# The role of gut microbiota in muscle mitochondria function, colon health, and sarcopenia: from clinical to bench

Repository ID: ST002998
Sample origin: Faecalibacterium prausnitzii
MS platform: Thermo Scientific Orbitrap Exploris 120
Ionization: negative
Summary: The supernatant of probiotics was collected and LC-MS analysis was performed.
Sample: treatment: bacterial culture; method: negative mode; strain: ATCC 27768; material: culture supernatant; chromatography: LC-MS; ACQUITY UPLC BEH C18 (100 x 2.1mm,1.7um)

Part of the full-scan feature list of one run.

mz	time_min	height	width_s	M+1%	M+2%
403.2	2.98	3.4e6	5	20	19
199.1	2.99	2.2e8	3	8	1
399.2	2.99	8.5e7	3	19	3
379.1	2.99	5.6e6	4	18	18
155.1	2.99	3.6e6	3	-	-
244.1	3.00	6.8e7	5	10	1
364.2	3.00	1.3e7	3	21	-
221.1	3.00	1.1e7	5	8	-
444.2	3.00	6.7e6	5	15	-
274.1	3.00	3.3e6	4	11	17
518.2	3.00	3.0e6	3	28	-
116.1	3.01	2.2e8	4	5	-
356.2	3.01	4.2e7	3	19	-
105.0	3.01	2.9e7	3	-	-
267.1	3.01	2.0e7	3	13	-
314.1	3.01	7.8e6	3	-	-
296.1	3.01	7.2e6	3	-	-
427.2	3.01	4.0e6	3	17	-
704.3	3.01	3.2e6	4	33	-
304.2	3.02	8.6e6	3	13	-
180.1	3.03	6.5e7	3	10	-
146.0	3.03	4.0e6	3	-	-
360.1	3.03	3.2e6	5	-	-
128.0	3.05	2.2e8	3	6	-
308.1	3.05	2.2e7	3	12	-
257.1	3.05	3.6e6	3	-	-
295.0	3.06	1.9e7	3	-	-
252.1	3.07	1.3e7	3	12	-
226.0	3.07	8.0e6	3	-	-
278.0	3.07	3.4e6	3	19	-
214.0	3.08	4.3e6	4	-	-
574.3	3.08	3.6e6	5	36	6
229.1	3.09	5.0e6	3	-	-
173.1	3.09	3.0e6	3	-	-
157.0	3.11	7.8e7	4	4	7
114.1	3.11	2.5e7	3	6	-
352.9	3.11	2.2e7	3	9	21
212.0	3.11	1.8e7	3	9	-
450.9	3.11	1.7e7	3	11	28
548.9	3.11	8.8e6	3	14	-
255.0	3.11	7.7e6	3	8	-
646.9	3.11	5.7e6	3	13	-
408.0	3.11	4.9e6	3	16	21
506.0	3.11	4.3e6	3	15	23
550.9	3.11	3.5e6	3	13	10
603.9	3.11	2.9e6	3	15	-
253.1	3.16	1.4e7	3	13	-
199.1	3.16	5.8e6	3	10	-
230.1	3.16	4.6e6	3	9	-
119.0	3.17	2.4e7	3	4	1
189.1	3.17	7.2e6	3	-	-
345.2	3.17	4.0e6	4	15	-
149.0	3.18	4.6e6	5	6	-
185.1	3.18	3.1e6	3	-	-
506.2	3.19	1.8e7	3	25	4
672.3	3.20	1.9e7	3	36	8
179.1	3.20	1.8e7	6	-	-
560.8	3.20	7.3e6	3	25	-
300.1	3.20	5.5e6	3	-	-
561.3	3.20	4.8e6	3	11	3
301.1	3.20	4.3e6	3	14	-
291.1	3.20	3.3e6	3	19	3
372.2	3.20	3.1e6	3	20	17
358.2	3.20	3.0e6	3	-	-
219.1	3.21	2.3e7	3	9	-
159.1	3.21	1.6e7	3	5	-
749.4	3.21	8.7e6	3	41	11
523.3	3.21	6.8e6	3	27	5
252.1	3.21	4.8e6	3	-	-
163.1	3.21	3.4e6	3	-	-
587.3	3.22	2.9e6	3	28	-
189.1	3.24	1.4e7	3	8	-
276.1	3.25	4.2e6	3	11	5
304.0	3.25	3.4e6	3	9	-
215.1	3.26	4.7e7	3	9	1
553.2	3.26	6.8e6	5	27	5
431.1	3.26	6.6e6	3	18	-
344.0	3.26	6.5e6	3	-	-
442.2	3.26	3.8e6	6	23	-
489.2	3.28	8.8e6	3	29	5
287.1	3.28	4.5e6	5	-	-
756.4	3.29	2.1e7	4	41	11
315.1	3.29	1.4e7	4	14	-
470.2	3.29	1.2e7	3	21	-
135.0	3.29	4.1e6	3	4	-
598.3	3.29	3.7e6	3	28	-
175.1	3.29	3.6e6	3	-	-
1023.6	3.29	3.0e6	3	57	20
344.2	3.30	7.1e6	4	-	-
396.2	3.30	5.2e6	3	18	3
395.2	3.30	4.3e6	3	-	-
257.1	3.31	7.9e7	3	12	1
415.2	3.31	4.5e6	3	18	-
286.1	3.31	3.5e6	5	-	-
793.4	3.31	2.8e6	3	41	-
256.1	3.32	1.9e7	3	-	-
265.1	3.32	7.1e6	3	12	17
229.1	3.32	5.7e6	3	-	-
244.1	3.32	5.0e6	3	11	-
200.1	3.32	4.9e6	4	-	-
185.1	3.32	4.4e6	4	7	-
358.2	3.33	8.0e6	3	18	2
314.1	3.33	3.2e6	4	-	-
205.1	3.35	1.1e7	3	6	10
280.1	3.35	5.4e6	3	3	-
149.0	3.35	3.0e6	3	-	-
145.1	3.35	3.0e6	3	6	-
165.0	3.36	4.2e6	4	-	-
271.1	3.36	3.9e6	3	12	-
728.3	3.37	8.4e6	4	42	12
172.0	3.37	5.6e6	2	-	-
128.0	3.37	3.7e6	3	-	-
543.3	3.37	3.7e6	3	29	-
586.3	3.37	3.2e6	3	31	10
819.4	3.38	6.3e6	3	45	-
643.3	3.38	4.4e6	3	32	-
657.3	3.38	3.9e6	4	42	-
242.1	3.38	3.8e6	3	-	-
370.1	3.38	3.5e6	3	-	-
290.1	3.38	3.4e6	5	-	-
179.1	3.39	4.6e7	3	6	4
409.2	3.39	4.2e6	3	-	-
175.1	3.39	2.9e6	3	-	-
261.1	3.40	1.3e7	3	-	-
386.7	3.40	4.9e6	3	-	-
343.1	3.40	4.6e6	3	-	-
841.4	3.40	4.1e6	3	42	-
425.1	3.40	3.6e6	2	-	-
796.3	3.40	3.0e6	3	-	-
99.0	3.40	2.9e6	4	-	-
416.1	3.41	4.0e7	4	12	2
580.1	3.41	2.5e7	4	18	3
662.1	3.41	1.8e7	3	18	6
445.1	3.41	9.3e6	4	-	-
527.1	3.41	9.2e6	5	-	-
609.1	3.41	7.7e6	4	-	-
691.1	3.41	6.8e6	3	-	-
773.1	3.41	5.5e6	3	-	-
686.0	3.41	3.1e6	3	-	-
170.0	3.42	6.6e7	4	5	-
88.0	3.42	4.3e7	4	-	-
334.0	3.42	3.1e7	4	10	-
498.1	3.42	2.9e7	4	15	3
199.1	3.42	1.6e7	3	-	-
252.0	3.42	1.1e7	4	-	-
363.1	3.42	6.1e6	3	-	-
141.0	3.44	3.4e8	5	5	1
744.1	3.44	1.2e7	3	23	-
826.1	3.44	5.1e6	3	23	-
387.0	3.45	1.8e8	5	12	2
305.0	3.45	1.7e8	5	9	2
469.0	3.45	1.3e8	4	13	3
551.0	3.45	9.6e7	4	16	3
633.0	3.45	6.2e7	3	18	5
223.0	3.45	5.3e7	5	7	-
715.0	3.45	3.7e7	3	21	6
797.0	3.45	1.3e7	3	26	-
657.0	3.45	8.1e6	4	18	-
879.0	3.45	7.4e6	3	24	-
739.0	3.45	7.4e6	3	-	-
821.0	3.45	6.6e6	3	27	-
124.0	3.45	6.1e6	6	-	-
229.1	3.45	6.0e6	2	-	-
575.0	3.45	5.7e6	4	10	-
903.0	3.45	5.1e6	3	30	-
509.0	3.45	4.1e6	7	-	-
985.0	3.45	4.0e6	3	27	-
961.0	3.45	3.9e6	3	26	-
427.0	3.45	3.5e6	7	-	-
493.0	3.45	3.5e6	7	-	-
1067.0	3.45	3.1e6	3	39	-
345.0	3.45	3.0e6	7	-	-
850.0	3.45	2.9e6	5	23	-
70.3	3.45	2.8e6	3	-	-
446.1	3.47	1.7e7	4	17	-
528.1	3.47	1.3e7	3	14	-
364.1	3.47	1.3e7	4	12	-
610.1	3.47	1.0e7	3	18	-
282.1	3.47	7.8e6	4	8	-
692.1	3.47	6.8e6	3	21	-
774.1	3.47	4.7e6	3	17	-
200.1	3.48	4.6e7	5	-	-
340.2	3.49	4.0e6	3	-	-
118.1	3.50	3.2e7	5	4	-
191.1	3.50	3.9e6	3	-	-
258.2	3.52	2.8e7	3	-	-
225.1	3.52	1.9e7	3	13	-
165.0	3.52	8.7e6	3	6	-
179.1	3.52	5.8e6	7	9	-
201.1	3.52	4.6e6	6	-	-
281.1	3.52	3.1e6	5	-	-
512.3	3.52	3.0e6	4	29	-
290.1	3.54	2.1e7	6	12	-
503.3	3.54	7.4e6	3	-	-
666.4	3.54	7.3e6	3	35	8
583.3	3.54	6.8e6	3	29	-
393.2	3.54	5.5e6	3	19	-
241.1	3.54	4.9e6	3	-	-
502.8	3.55	1.4e7	3	18	-
232.1	3.55	8.7e6	5	8	-
330.2	3.55	6.6e6	6	16	-
202.1	3.55	5.5e6	3	8	-
216.1	3.55	5.4e6	6	-	-
1006.6	3.55	2.9e6	3	48	19
259.1	3.56	2.0e8	4	12	1
602.3	3.56	4.7e6	6	34	13
245.1	3.57	4.1e7	5	-	-
74.0	3.57	1.6e7	3	-	-
559.3	3.57	6.4e6	3	31	6
586.3	3.58	5.4e6	5	27	-
131.0	3.58	5.2e6	3	-	-
317.1	3.59	1.8e7	3	12	-
164.0	3.59	9.7e6	3	-	-
242.1	3.59	8.4e6	3	10	-
277.1	3.59	7.1e6	3	18	8
626.3	3.59	4.2e6	3	31	-
172.1	3.59	2.9e6	4	-	-
246.1	3.60	3.9e6	5	26	-
356.1	3.61	6.0e6	3	15	-
145.0	3.61	4.8e6	3	-	-
346.2	3.61	4.4e6	6	15	-
228.1	3.61	3.2e6	3	10	-
376.2	3.62	9.1e6	3	10	-
753.4	3.62	6.3e6	3	44	12
376.7	3.62	3.7e6	3	-	-
612.3	3.64	1.0e7	3	32	6
751.4	3.64	5.1e6	3	37	-
375.2	3.64	3.0e6	3	-	-
453.2	3.66	6.5e7	3	22	4
161.0	3.66	1.4e7	4	8	-
677.3	3.67	8.5e6	4	35	8
316.2	3.67	5.9e6	4	16	-
265.1	3.67	3.6e6	4	10	-
187.0	3.67	3.0e6	3	-	-
245.1	3.68	8.1e7	3	11	-
154.1	3.68	2.4e7	4	6	-
131.0	3.68	2.1e7	3	4	1
558.3	3.68	1.7e7	3	26	5
104.0	3.68	1.3e7	4	3	-
103.0	3.68	1.2e7	4	-	-
278.6	3.68	5.9e6	3	-	-
640.3	3.68	4.7e6	3	34	7
113.0	3.68	3.3e6	4	-	-
387.2	3.69	9.2e6	3	18	-
569.3	3.69	3.7e6	3	27	9
195.1	3.70	5.3e6	3	7	-
218.1	3.70	3.0e6	3	9	-
342.2	3.71	3.7e6	3	-	-
405.2	3.71	3.7e6	3	8	-
811.4	3.71	2.8e6	4	44	12
101.0	3.72	1.1e7	3	-	-
244.2	3.72	7.8e6	3	-	-
231.1	3.73	1.7e7	3	10	-
177.0	3.76	1.2e8	5	7	-
722.3	3.76	3.3e6	3	36	11
117.0	3.77	1.2e8	3	4	1
73.0	3.77	1.4e7	3	-	-
746.4	3.77	7.9e6	4	44	14
524.2	3.77	6.7e6	3	27	-
319.1	3.77	6.1e6	3	13	-
188.1	3.78	7.2e6	3	8	-
459.1	3.78	5.2e6	3	20	4
439.2	3.78	3.1e6	2	23	-
99.0	3.78	3.1e6	3	-	-
159.0	3.79	5.6e7	5	6	-
519.2	3.79	4.2e6	5	24	-
316.1	3.80	1.7e7	3	9	-
242.1	3.80	9.2e6	3	-	-
332.1	3.80	4.1e6	5	14	-
658.2	3.80	3.5e6	3	23	-
626.3	3.80	3.0e6	3	33	-
147.0	3.81	2.5e7	4	6	-
328.1	3.81	5.9e6	3	-	-
232.0	3.81	4.9e6	4	-	-
129.0	3.81	2.9e6	3	-	-
683.2	3.82	1.0e7	4	-	-
284.1	3.82	3.2e6	3	10	-
341.1	3.83	2.4e7	5	15	3
161.0	3.83	2.3e7	5	7	-
179.1	3.83	1.8e7	4	7	-
576.2	3.83	1.5e7	3	28	-
359.2	3.83	1.3e7	3	14	-
174.0	3.83	1.2e7	3	7	11
239.1	3.83	5.8e6	4	13	-
221.1	3.83	5.5e6	6	-	-
505.2	3.83	3.0e6	3	22	6
716.3	3.83	3.0e6	3	39	-
257.1	3.84	1.3e8	3	11	1
214.0	3.84	1.2e7	3	-	-
227.1	3.84	7.3e6	3	8	-
556.2	3.84	5.9e6	3	23	-
599.2	3.84	4.5e6	3	25	-
433.2	3.84	3.4e6	4	18	-
146.0	3.86	2.0e8	3	-	-
488.2	3.86	4.9e7	3	21	5
405.2	3.86	2.0e7	3	18	7
685.3	3.86	1.3e7	4	32	-
128.0	3.86	1.2e7	3	-	-
685.8	3.86	9.9e6	3	15	-
261.1	3.86	6.0e6	3	10	29
102.1	3.86	5.3e6	3	-	-
207.1	3.86	3.9e6	3	8	-
315.1	3.86	3.9e6	3	-	-
229.0	3.86	3.2e6	5	-	-
264.1	3.86	2.9e6	3	-	-
243.1	3.87	2.1e8	2	10	1
288.1	3.87	3.3e6	3	13	-
418.1	3.87	3.0e6	3	32	-
585.2	3.88	4.3e6	3	27	25
483.3	3.88	3.1e6	3	-	-
611.2	3.89	3.2e6	3	27	-
401.1	3.90	1.1e8	3	15	4
133.0	3.90	6.8e7	4	6	-
132.0	3.90	6.2e7	3	-	-
474.1	3.90	5.0e7	3	18	4
247.1	3.90	1.4e7	3	10	-
115.0	3.90	6.3e6	3	-	-
231.1	3.90	4.4e6	5	-	-
163.0	3.91	7.8e6	4	-	-
560.3	3.91	5.0e6	3	28	-
499.2	3.93	3.1e7	3	23	5
386.2	3.93	4.2e6	3	-	-
432.7	3.93	4.2e6	3	-	-
594.3	3.94	3.9e7	3	27	6
256.1	3.96	1.6e7	3	-	-
566.8	3.96	8.3e6	3	22	-
567.3	3.96	4.9e6	3	-	-
346.1	3.96	4.9e6	4	10	-
217.1	3.97	2.1e7	3	9	-
405.2	3.97	1.4e7	3	19	-
533.2	3.98	1.2e7	3	22	4
580.3	3.99	9.0e6	3	31	6
588.2	3.99	6.4e6	3	27	7
233.1	4.00	8.5e6	3	9	-
334.1	4.00	8.0e6	3	13	2
243.1	4.00	5.4e6	3	-	-
203.1	4.01	7.1e6	3	8	-
488.2	4.01	6.8e6	3	19	-
323.0	4.01	5.6e6	3	10	-
219.1	4.03	5.7e6	3	7	6
387.2	4.03	4.1e6	3	-	-
388.2	4.04	3.2e6	3	19	-
574.3	4.05	3.7e6	4	22	-
416.1	4.07	1.4e7	4	19	3
533.2	4.07	1.3e7	3	23	5
559.2	4.07	5.4e6	3	23	5
223.0	4.08	3.3e6	3	9	17
190.0	4.09	4.3e6	9	-	-
630.3	4.09	3.4e6	3	9	8
97.0	4.11	5.2e7	3	1	5
194.9	4.11	4.6e7	3	-	-
209.0	4.14	6.0e6	4	6	-
475.2	4.14	3.9e6	3	21	-
558.2	4.14	2.9e6	3	26	-
191.0	4.15	9.8e6	4	8	-
171.0	4.17	2.2e7	4	3	-
343.0	4.17	5.5e6	3	12	17
277.0	4.17	4.4e6	3	10	4
322.0	4.18	3.1e6	4	-	-
173.0	4.19	4.2e7	3	7	-
129.0	4.20	2.3e7	3	-	-
85.0	4.20	8.8e6	3	4	-
327.1	4.20	8.0e6	3	7	-
111.0	4.20	6.0e6	4	5	-
216.1	4.20	4.6e6	3	11	-
655.3	4.21	8.1e6	3	31	7
362.1	4.22	3.3e6	3	11	-
549.2	4.23	3.6e6	3	25	-
516.2	4.25	4.5e6	3	-	-
476.2	4.25	3.1e6	3	21	-
618.3	4.28	3.7e6	3	30	6
175.0	4.29	3.5e7	3	6	-
157.0	4.29	1.2e7	3	7	-
575.2	4.29	8.6e6	3	25	6
275.1	4.29	6.7e6	5	12	-
441.7	4.29	3.9e6	3	14	-
504.1	4.31	9.2e6	3	22	4
566.8	4.31	5.8e6	3	19	-
567.3	4.31	3.4e6	3	-	-
531.2	4.31	2.9e6	3	22	5
205.0	4.32	1.3e7	3	7	1
546.7	4.32	1.3e7	3	18	-
547.2	4.32	6.9e6	3	10	-
279.0	4.33	3.5e6	3	-	-
259.0	4.34	9.3e6	4	-	-
191.0	4.35	9.0e7	2	-	-
173.0	4.35	8.6e6	5	7	-
274.1	4.35	3.0e6	4	-	-
197.0	4.38	2.9e6	3	-	-
191.0	4.39	1.7e8	3	7	2
111.0	4.39	1.8e7	10	5	-
297.0	4.40	4.1e6	5	7	-
97.0	4.41	3.2e7	8	-	-
176.9	4.41	8.8e6	5	-	-
194.9	4.41	6.6e6	5	-	-
79.0	4.41	6.6e6	8	-	-
547.2	4.44	6.9e6	3	19	-
547.7	4.44	3.6e6	3	-	-
375.1	4.47	5.9e6	3	14	2
506.2	4.48	1.1e7	3	22	-
